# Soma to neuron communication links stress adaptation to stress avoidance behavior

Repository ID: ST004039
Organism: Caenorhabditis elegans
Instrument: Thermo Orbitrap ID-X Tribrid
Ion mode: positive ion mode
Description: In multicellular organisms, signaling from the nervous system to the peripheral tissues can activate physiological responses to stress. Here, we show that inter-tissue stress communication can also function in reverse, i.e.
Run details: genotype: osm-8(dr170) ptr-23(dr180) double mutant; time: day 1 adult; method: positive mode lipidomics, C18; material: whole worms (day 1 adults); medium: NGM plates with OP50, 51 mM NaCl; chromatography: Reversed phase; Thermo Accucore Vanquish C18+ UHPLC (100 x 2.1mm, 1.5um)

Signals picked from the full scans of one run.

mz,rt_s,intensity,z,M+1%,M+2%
709.7180,1067,4.9e5,1,53,-
372.2381,1067,1.5e5,-,-,-
657.5427,1070,4.9e5,1,44,-
680.6186,1070,4.3e5,1,58,-
692.6161,1072,9.9e5,1,39,-
654.5668,1072,5.0e5,-,-,-
715.6922,1072,4.6e5,-,-,-
626.5718,1072,2.7e5,1,44,-
575.5009,1073,1.5e6,1,37,-
654.6395,1073,6.3e5,-,-,-
596.5612,1073,6.1e5,-,-,-
728.6400,1073,4.8e5,-,-,-
756.6711,1073,3.3e5,-,-,-
848.7271,1073,2.6e5,1,36,-
617.5499,1073,1.8e5,-,-,-
760.6213,1075,1.4e6,1,50,10
680.5822,1075,1.1e6,1,48,-
850.6738,1075,6.0e5,1,51,-
708.6138,1075,5.3e5,1,53,-
877.7365,1075,3.7e5,1,54,-
810.6810,1075,3.4e5,-,-,-
744.6137,1075,3.0e5,1,54,-
873.7502,1075,2.4e5,-,-,-
844.6786,1079,6.7e5,1,50,-
593.5979,1079,4.4e5,-,-,-
867.6920,1079,4.3e5,1,57,21
814.6321,1079,2.6e5,1,54,-
818.6631,1079,2.5e5,1,49,-
678.6030,1079,2.0e5,-,-,-
318.2275,1079,1.6e5,-,-,-
377.2283,1079,1.4e5,-,-,-
860.7181,1081,1.3e6,1,52,-
882.6993,1081,2.5e5,-,-,-
294.1911,1081,1.7e5,-,-,-
421.2545,1081,1.4e5,-,-,-
773.6514,1082,1.7e5,-,-,-
786.6396,1084,1.4e5,-,-,-
734.6293,1085,7.9e5,1,52,-
666.6031,1085,2.5e5,1,44,-
697.6815,1087,6.8e5,-,-,-
568.5663,1087,3.6e5,1,36,-
756.6132,1089,6.8e5,1,54,-
814.6711,1089,2.7e5,1,58,-
668.6194,1089,2.1e5,-,-,-
749.5475,1090,1.5e6,1,57,-
640.5874,1090,1.4e6,1,46,-
727.5658,1090,9.7e5,1,57,-
785.6187,1090,9.5e5,1,53,-
770.6087,1090,4.6e5,-,-,-
645.5429,1090,3.6e5,1,48,-
632.5950,1090,3.3e5,-,-,-
697.7181,1090,2.0e5,-,-,-
842.7076,1092,1.1e6,1,55,-
775.6419,1092,9.8e5,1,54,-
840.7645,1092,8.9e5,1,56,-
796.7023,1092,4.7e5,-,-,-
854.7803,1092,3.9e5,-,-,-
824.6137,1092,2.2e5,-,-,-
600.5561,1093,1.5e6,1,35,-
696.6138,1093,8.5e5,1,41,-
694.5978,1093,7.2e5,1,40,-
614.5717,1093,1.8e5,-,-,-
404.2642,1095,4.9e5,1,24,-
432.2955,1095,4.6e5,1,24,-
392.2644,1095,4.2e5,-,-,-
380.2279,1095,3.3e5,-,-,-
360.2381,1095,2.8e5,1,24,-
446.2748,1095,2.2e5,1,29,-
430.3162,1095,2.1e5,-,-,-
430.2799,1095,1.8e5,-,-,-
366.2486,1095,1.5e5,-,-,-
518.3322,1095,1.4e5,-,-,-
859.7257,1096,1.3e6,1,51,22
753.7439,1096,1.3e6,1,42,-
709.7178,1096,8.7e5,1,50,-
714.6242,1096,6.1e5,1,55,-
448.2904,1096,5.6e5,-,-,-
388.2694,1096,4.7e5,1,22,-
764.5735,1096,4.1e5,-,-,-
434.2748,1096,3.4e5,-,-,-
352.2330,1096,3.0e5,-,-,-
422.2748,1096,2.7e5,-,-,-
402.2486,1096,2.7e5,-,-,-
478.3010,1096,2.4e5,1,29,-
378.2486,1096,2.3e5,-,-,-
386.2538,1096,2.2e5,-,-,-
368.2279,1096,2.0e5,-,-,-
466.3010,1096,1.9e5,-,-,-
424.2541,1096,1.8e5,-,-,-
494.2959,1096,1.8e5,-,-,-
520.3115,1096,1.7e5,-,-,-
330.1912,1096,1.6e5,-,-,-
548.3428,1096,1.4e5,-,-,-
604.6026,1098,8.5e5,1,59,-
710.6768,1098,8.3e5,-,-,-
1326.2225,1098,5.8e5,1,84,-
644.5949,1098,3.8e5,-,-,-
817.7157,1098,2.7e5,1,69,-
460.2904,1098,2.3e5,-,-,-
274.2741,1098,2.2e5,-,-,-
449.3376,1098,2.0e5,-,-,-
504.3166,1098,2.0e5,-,-,-
667.6705,1098,1.7e5,-,-,-
492.3165,1098,1.7e5,-,-,-
742.6919,1099,1.0e6,1,52,-
768.7071,1099,7.8e5,1,50,-
740.6761,1099,6.8e5,-,-,-
783.7183,1099,6.0e5,1,42,-
812.7701,1099,5.6e5,-,-,-
747.6475,1099,4.1e5,-,-,-
742.6565,1099,2.9e5,1,45,-
732.6134,1099,2.8e5,1,52,-
679.5874,1099,2.7e5,-,-,-
760.6446,1099,1.5e5,-,-,-
809.4837,1101,1.5e6,1,52,16
697.5978,1101,3.5e5,-,-,-
719.5793,1101,2.3e5,-,-,-
748.6454,1102,8.5e5,1,49,-
706.6319,1102,4.3e5,-,-,-
864.6898,1102,3.4e5,-,-,-
624.5925,1102,2.8e5,-,-,-
725.5690,1102,2.3e5,-,-,-
761.6410,1102,1.9e5,-,-,-
829.7157,1104,8.7e5,1,54,-
828.6480,1105,1.6e5,-,-,-
875.7363,1107,1.7e5,-,-,-
710.6293,1108,3.7e5,1,47,-
682.5979,1110,7.7e5,1,50,-
567.5711,1110,3.6e5,-,-,-
666.6032,1110,2.8e5,1,46,-
656.5825,1110,1.7e5,-,-,-
624.5926,1111,3.1e5,-,-,-
878.6633,1113,2.4e5,-,-,-
891.7514,1113,1.4e5,1,73,-
688.6213,1114,9.1e5,-,-,-
720.6136,1114,7.1e5,1,50,-
764.6761,1114,6.4e5,-,-,-
812.6550,1114,4.4e5,-,-,-
753.7441,1114,4.4e5,-,-,-
711.6973,1114,4.2e5,-,-,-
746.6291,1114,3.8e5,1,56,-
723.7336,1114,3.3e5,-,-,-
840.6865,1114,2.8e5,-,-,-
758.6291,1114,2.1e5,1,51,-
699.5532,1116,7.1e5,1,55,-
840.7647,1116,4.7e5,-,-,-
735.6245,1116,2.8e5,-,-,-
778.6919,1116,2.2e5,-,-,-
774.6602,1116,1.7e5,-,-,-
858.6939,1116,1.4e5,1,44,-
826.7493,1117,1.1e6,1,53,-
797.6976,1117,7.0e5,1,46,-
856.7235,1117,6.8e5,1,56,-
761.6259,1117,5.8e5,1,49,-
698.6655,1119,1.4e6,1,48,-
624.6288,1119,1.2e6,1,45,-
654.6395,1120,6.6e5,1,43,-
843.7309,1120,3.0e5,1,61,-
872.6762,1124,4.2e5,-,-,-
688.6213,1125,1.3e6,1,46,-
618.6183,1125,1.1e6,1,51,-
658.6109,1125,8.4e5,1,46,-
723.7336,1125,7.1e5,1,52,-
711.6973,1125,5.5e5,1,62,-
694.6820,1125,4.1e5,-,-,-
753.7442,1125,3.9e5,1,45,-
681.6866,1125,3.4e5,-,-,-
936.7074,1125,3.1e5,-,-,-
724.6930,1125,2.1e5,-,-,-
831.7312,1125,1.4e5,-,-,-
756.6711,1127,4.0e5,-,-,-
784.7025,1127,4.0e5,-,-,-
816.6478,1127,3.6e5,1,42,-
720.6474,1128,4.0e5,-,-,-
670.5982,1128,3.2e5,-,-,-
784.6451,1128,2.0e5,1,49,-
1030.7833,1130,7.4e5,1,65,28
713.5689,1130,6.8e5,1,50,-
778.6917,1130,4.6e5,-,-,-
749.6397,1130,4.1e5,-,-,-
1004.7676,1130,3.7e5,1,60,-
682.5979,1131,6.6e5,1,45,-
656.5826,1131,1.4e5,-,-,-
698.6446,1133,7.1e5,1,54,-
726.6760,1133,5.0e5,1,43,-
768.7227,1133,2.7e5,-,-,-
860.6760,1133,2.3e5,1,76,-
668.6553,1134,1.5e6,1,54,-
639.6031,1134,9.6e5,1,44,-
603.5322,1134,8.4e5,1,40,-
624.5926,1134,3.6e5,-,-,-
683.6741,1134,2.7e5,-,-,-
772.6449,1136,3.1e5,1,54,-
638.6085,1136,1.5e5,-,-,-
800.6764,1136,1.4e5,1,70,-
886.6916,1137,8.5e5,1,64,21
914.7221,1137,2.9e5,-,-,-
702.6369,1139,5.3e5,-,-,-
798.7181,1139,3.5e5,1,52,-
662.6445,1140,8.6e5,1,52,-
650.6447,1140,8.3e5,-,-,-
990.7545,1140,7.5e5,1,67,-
762.6608,1140,5.1e5,-,-,-
848.6763,1140,2.2e5,1,55,-
700.6238,1142,4.4e5,-,-,-
830.6634,1142,1.4e5,-,-,-
874.7491,1142,1.4e5,-,-,-
825.6868,1143,1.0e6,1,71,21
750.6606,1143,1.0e6,1,50,-
712.6813,1143,9.8e5,-,-,-
1018.7834,1143,4.8e5,1,91,-
838.6817,1143,4.5e5,-,-,-
792.7075,1143,2.7e5,-,-,-
727.5846,1143,2.7e5,-,-,-
912.7075,1143,2.5e5,1,61,-
803.6146,1143,2.0e5,-,-,-
763.6633,1145,2.8e5,-,-,-
739.5848,1145,2.0e5,1,49,-
724.6452,1146,7.4e5,1,56,-
874.6917,1146,4.5e5,1,56,19
798.6607,1146,4.3e5,-,-,-
798.7545,1146,3.3e5,-,-,-
701.5689,1146,2.4e5,-,-,-
770.7227,1146,2.4e5,-,-,-
766.6918,1146,2.3e5,-,-,-
642.6031,1148,3.6e5,-,-,-
647.5585,1148,2.0e5,-,-,-
784.6445,1148,2.0e5,1,47,-
650.6446,1149,1.5e6,1,47,-
662.6445,1149,1.3e6,1,51,-
702.6369,1149,7.9e5,1,45,-
812.6546,1149,7.0e5,1,51,-
628.5875,1149,5.6e5,-,-,-
725.7129,1149,4.0e5,1,53,-
864.7650,1149,2.2e5,1,61,-
810.6600,1149,2.1e5,-,-,-
767.7598,1149,2.1e5,-,-,-
712.6811,1151,1.1e6,1,51,-
760.6447,1151,4.1e5,1,55,-
596.5975,1151,2.1e5,-,-,-
626.6083,1152,3.7e5,-,-,-
856.6790,1152,2.3e5,1,59,-
751.6639,1154,4.3e5,1,34,-
862.6916,1154,4.1e5,1,66,17
728.5878,1154,1.6e5,-,-,-
994.7814,1154,1.4e5,1,54,-
938.7228,1157,9.4e5,1,72,26
967.7572,1157,2.6e5,-,-,-
956.7676,1157,1.8e5,1,51,-
753.6001,1159,5.4e5,1,53,-
789.6717,1159,3.9e5,-,-,-
818.7232,1159,3.0e5,-,-,-
710.6291,1160,8.2e5,1,56,-
755.6657,1160,5.8e5,-,-,-
739.6642,1160,2.4e5,-,-,-
799.6640,1160,2.4e5,-,-,-
812.6762,1160,2.0e5,1,53,-
964.7389,1162,1.3e6,1,68,-
992.7698,1162,4.6e5,1,72,-
862.7488,1162,2.4e5,-,-,-
684.6134,1162,1.4e5,-,-,-
750.6597,1163,9.9e5,-,-,-
824.6761,1163,6.7e5,1,55,-
664.6606,1163,4.9e5,-,-,-
1008.7994,1163,4.7e5,1,67,21
812.7333,1163,3.3e5,1,48,-
918.8116,1163,2.9e5,-,-,-
852.7076,1163,2.5e5,1,55,-
928.7380,1165,6.2e5,1,86,-
890.7803,1165,6.0e5,1,66,-
982.7831,1165,3.1e5,1,55,-
792.7070,1165,3.0e5,-,-,-
926.7232,1165,2.9e5,1,94,-
905.6619,1165,1.9e5,-,-,-
786.6603,1166,5.5e5,1,56,-
662.6445,1166,3.7e5,1,53,-
700.6598,1166,2.8e5,-,-,-
732.7225,1166,2.0e5,-,-,-
690.6762,1166,1.7e5,-,-,-
848.7332,1166,1.4e5,-,-,-
896.7484,1168,7.3e5,1,83,-
652.6599,1168,6.1e5,-,-,-
868.7174,1168,5.9e5,1,73,-
850.6914,1168,4.5e5,1,71,-
914.7807,1168,2.5e5,1,46,-
692.6552,1168,1.6e5,-,-,-
342.2274,1168,1.4e5,-,-,-
546.3636,1168,1.4e5,-,-,-
1032.7989,1169,9.4e5,1,61,34
664.6240,1169,3.0e5,1,48,-
1020.7979,1169,1.9e5,-,-,-
964.7388,1171,1.1e6,1,74,-
664.6602,1172,7.7e5,1,52,-
414.2696,1172,1.7e5,-,-,-
774.6604,1174,7.9e5,1,63,-
776.6765,1174,7.8e5,-,-,-
726.6968,1174,7.2e5,1,58,-
753.5999,1174,3.0e5,-,-,-
702.6393,1174,1.5e5,-,-,-
888.7071,1175,1.5e6,1,59,-
764.6765,1175,1.3e6,1,56,13
812.6762,1175,7.5e5,1,62,-
741.6003,1175,3.7e5,1,56,-
905.7995,1175,2.8e5,-,-,-
698.6293,1175,1.6e5,-,-,-
914.7227,1177,1.5e6,1,63,-
690.6394,1177,1.3e6,1,52,-
718.6707,1177,6.6e5,-,-,-
752.6761,1177,6.3e5,1,52,-
888.7647,1177,3.7e5,1,55,-
760.7175,1177,3.5e5,-,-,-
878.7807,1177,3.2e5,-,-,-
806.7232,1177,3.1e5,1,59,-
729.6004,1177,1.8e5,-,-,-
850.7492,1177,1.5e5,1,40,-
800.6760,1178,1.5e6,1,57,-
726.6758,1178,7.1e5,1,59,-
828.7058,1178,4.9e5,-,-,-
684.6135,1178,2.2e5,1,60,-
805.6312,1178,1.4e5,-,-,-
795.7264,1178,1.4e5,-,-,-
876.7072,1180,1.3e6,1,66,23
864.7072,1180,8.5e5,-,-,-
996.7988,1180,7.7e5,1,58,22
704.6914,1181,1.1e6,1,51,-
968.7699,1181,9.7e5,1,77,-
746.7384,1181,8.6e5,1,58,-
626.6081,1181,7.8e5,-,-,-
654.6395,1181,6.0e5,-,-,-
696.6863,1181,4.9e5,1,53,-
659.6334,1181,3.8e5,-,-,-
945.6940,1181,3.0e5,-,-,-
761.7573,1181,2.3e5,-,-,-
710.7022,1181,1.9e5,-,-,-
900.7652,1181,1.8e5,1,62,-
858.6942,1183,3.2e5,-,-,-
767.6156,1184,1.2e6,1,51,-
832.7387,1184,1.2e6,1,59,-
678.6766,1184,4.6e5,1,56,-
804.6881,1184,3.1e5,-,-,-
652.6240,1184,2.3e5,1,48,-
1046.8143,1184,1.6e5,1,55,-
826.6917,1186,1.6e6,1,56,-
930.7539,1186,9.7e5,1,67,-
902.7803,1186,4.0e5,1,72,-
876.7647,1186,2.8e5,1,71,-
866.7807,1186,1.5e5,-,-,-
966.7545,1187,1.5e6,1,81,-
838.6915,1187,1.3e6,1,59,-
1010.8146,1187,1.3e6,1,66,-
1016.8039,1187,6.3e5,1,69,-
865.7105,1187,5.6e5,-,-,-
666.6758,1187,4.3e5,1,54,-
907.6782,1187,3.4e5,1,73,-
1097.9197,1187,3.0e5,1,73,-
1022.8147,1187,2.4e5,1,64,-
995.7891,1187,2.0e5,-,-,-
712.6450,1187,1.8e5,-,-,-
942.8113,1187,1.5e5,1,75,-
678.6393,1189,1.3e6,1,49,-
890.7228,1189,1.2e6,1,62,-
716.6550,1189,1.1e6,1,51,-
706.6709,1189,5.5e5,1,48,-
748.7176,1189,4.1e5,1,51,-
744.6866,1189,3.9e5,1,62,-
719.6656,1189,2.9e5,-,-,-
786.7335,1189,2.3e5,1,60,-
683.5947,1189,2.1e5,-,-,-
661.6130,1189,2.0e5,-,-,-
762.7326,1189,1.9e5,-,-,-
984.7989,1190,6.4e5,1,66,28
702.6758,1190,3.3e5,1,61,-
793.6312,1190,2.1e5,1,47,-
820.7389,1192,8.7e5,1,57,-
755.6156,1192,6.5e5,1,44,-
928.7956,1192,2.0e5,-,-,-
772.7540,1192,1.7e5,-,-,-
730.7071,1192,1.7e5,-,-,-
846.7541,1195,1.3e6,-,-,-
781.6314,1195,9.4e5,1,64,-
918.8117,1195,6.6e5,1,63,-
818.7038,1195,4.1e5,-,-,-
857.6624,1195,2.1e5,1,61,-
947.8459,1195,1.6e5,-,-,-
921.6936,1195,1.6e5,-,-,-
956.8268,1195,1.4e5,-,-,-
890.7804,1196,4.3e5,-,-,-
892.7961,1196,4.3e5,1,64,-
680.6910,1196,3.1e5,-,-,-
1085.9197,1196,2.1e5,1,60,-
465.3767,1196,1.5e5,-,-,-
998.8149,1198,7.8e5,1,75,27
770.7021,1198,6.6e5,-,-,-
933.6936,1198,6.0e5,-,-,-
954.7543,1198,3.8e5,1,86,-
624.6284,1198,3.5e5,1,47,-
844.7215,1198,1.7e5,-,-,-
1099.9342,1198,1.4e5,-,-,-
767.6936,1200,2.8e5,-,-,-
807.6470,1200,2.5e5,1,55,-
